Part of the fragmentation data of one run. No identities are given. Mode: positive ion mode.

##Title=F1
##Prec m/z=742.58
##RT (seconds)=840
mz[449.40]=159
mz[461.37]=58
mz[621.58]=32
mz[639.58]=121
mz[657.51]=803
mz[675.48]=999
mz[689.38]=29

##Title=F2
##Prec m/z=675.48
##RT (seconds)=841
mz[265.22]=54
mz[405.39]=44
mz[449.43]=101
mz[461.41]=70
mz[497.40]=26
mz[515.39]=70
mz[603.57]=41
mz[621.57]=98
mz[639.50]=281
mz[657.56]=999

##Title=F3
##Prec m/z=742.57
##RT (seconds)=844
mz[449.33]=177
mz[461.44]=53
mz[621.51]=28
mz[639.57]=120
mz[657.51]=843
mz[675.47]=999
mz[689.52]=37
mz[707.46]=26

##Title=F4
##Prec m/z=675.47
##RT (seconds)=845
mz[265.19]=67
mz[331.27]=25
mz[387.38]=27
mz[405.31]=59
mz[431.52]=23
mz[449.33]=108
mz[461.36]=127
mz[487.34]=22
mz[497.42]=36
mz[515.40]=110
mz[603.55]=38
mz[621.64]=126
mz[639.61]=312
mz[657.59]=999

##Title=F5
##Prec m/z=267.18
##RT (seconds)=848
mz[82.88]=23
mz[94.84]=37
mz[112.97]=131
mz[118.85]=999
mz[130.95]=191
mz[137.01]=150
mz[231.06]=31
mz[249.15]=807

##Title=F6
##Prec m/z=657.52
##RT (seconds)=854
mz[249.33]=41
mz[305.26]=27
mz[307.26]=53
mz[331.06]=38
mz[347.26]=64
mz[365.38]=41
mz[377.54]=34
mz[389.31]=55
mz[417.52]=52
mz[425.56]=29
mz[429.53]=63
mz[431.52]=26
mz[443.47]=98
mz[445.23]=40
mz[449.55]=69
mz[469.38]=65
mz[491.67]=34
mz[495.50]=28
mz[497.66]=48
mz[513.40]=33
mz[531.30]=34
mz[565.71]=37
mz[585.60]=55
mz[595.63]=85
mz[603.54]=138
mz[613.75]=76
mz[621.58]=206
mz[639.59]=999

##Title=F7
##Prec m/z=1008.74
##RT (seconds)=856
mz[331.28]=55
mz[387.49]=24
mz[389.38]=36
mz[405.37]=32
mz[413.45]=31
mz[425.43]=40
mz[429.46]=59
mz[431.34]=57
mz[443.44]=73
mz[449.33]=451
mz[451.52]=26
mz[497.50]=51
mz[513.39]=47
mz[515.38]=90
mz[531.40]=97
mz[533.51]=25
mz[595.56]=57
mz[603.58]=85
mz[615.37]=23
mz[621.48]=404
mz[639.62]=859
mz[657.58]=999
mz[727.62]=449
mz[745.75]=31
mz[905.70]=47
mz[923.72]=600
mz[941.66]=811
mz[959.73]=98

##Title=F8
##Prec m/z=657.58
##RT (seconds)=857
mz[261.14]=35
mz[299.19]=27
mz[307.54]=25
mz[329.42]=57
mz[331.27]=27
mz[373.57]=24
mz[387.23]=111
mz[389.51]=78
mz[391.45]=26
mz[409.38]=29
mz[421.50]=39
mz[425.53]=34
mz[429.41]=119
mz[433.47]=40
mz[435.36]=26
mz[443.48]=115
mz[449.30]=143
mz[469.21]=32
mz[487.61]=25
mz[513.47]=71
mz[515.31]=41
mz[559.64]=26
mz[577.51]=29
mz[595.65]=136
mz[603.63]=59
mz[613.53]=61
mz[621.64]=218
mz[639.47]=999

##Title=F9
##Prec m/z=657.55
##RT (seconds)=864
mz[231.39]=26
mz[293.19]=25
mz[319.16]=52
mz[321.24]=37
mz[339.59]=66
mz[371.61]=27
mz[377.49]=28
mz[387.43]=47
mz[389.33]=29
mz[409.53]=53
mz[425.34]=104
mz[429.35]=27
mz[435.55]=70
mz[443.45]=47
mz[449.53]=77
mz[451.50]=32
mz[469.42]=66
mz[477.43]=27
mz[487.53]=34
mz[491.56]=26
mz[513.34]=40
mz[579.74]=28
mz[595.76]=110
mz[597.49]=38
mz[603.45]=76
mz[613.52]=44
mz[621.43]=114
mz[639.61]=999

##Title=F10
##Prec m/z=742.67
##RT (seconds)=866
mz[407.42]=23
mz[449.33]=159
mz[461.34]=56
mz[621.57]=26
mz[639.52]=127
mz[657.48]=765
mz[675.51]=999
mz[689.49]=35
mz[707.58]=28

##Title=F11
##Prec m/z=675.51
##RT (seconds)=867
mz[265.21]=48
mz[387.31]=24
mz[405.40]=50
mz[449.34]=118
mz[461.52]=65
mz[487.39]=20
mz[497.41]=24
mz[513.42]=25
mz[515.48]=94
mz[603.56]=29
mz[621.59]=115
mz[639.56]=310
mz[657.55]=999

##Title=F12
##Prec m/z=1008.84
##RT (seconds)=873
mz[331.28]=37
mz[405.41]=36
mz[413.27]=39
mz[425.50]=51
mz[429.48]=65
mz[431.35]=55
mz[443.44]=90
mz[449.33]=498
mz[469.54]=44
mz[495.56]=27
mz[497.44]=37
mz[513.47]=49
mz[515.49]=65
mz[531.32]=56
mz[533.38]=32
mz[595.55]=48
mz[603.65]=47
mz[615.54]=37
mz[621.53]=524
mz[639.51]=843
mz[657.53]=999
mz[671.68]=40
mz[727.68]=478
mz[745.62]=57
mz[905.74]=48
mz[923.70]=718
mz[941.68]=857
mz[959.81]=97

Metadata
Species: Celastrus orbiculatus
Instrument: Thermo LTQ
Project: 20200424 Celastrace orbiculatus CBNU
Repository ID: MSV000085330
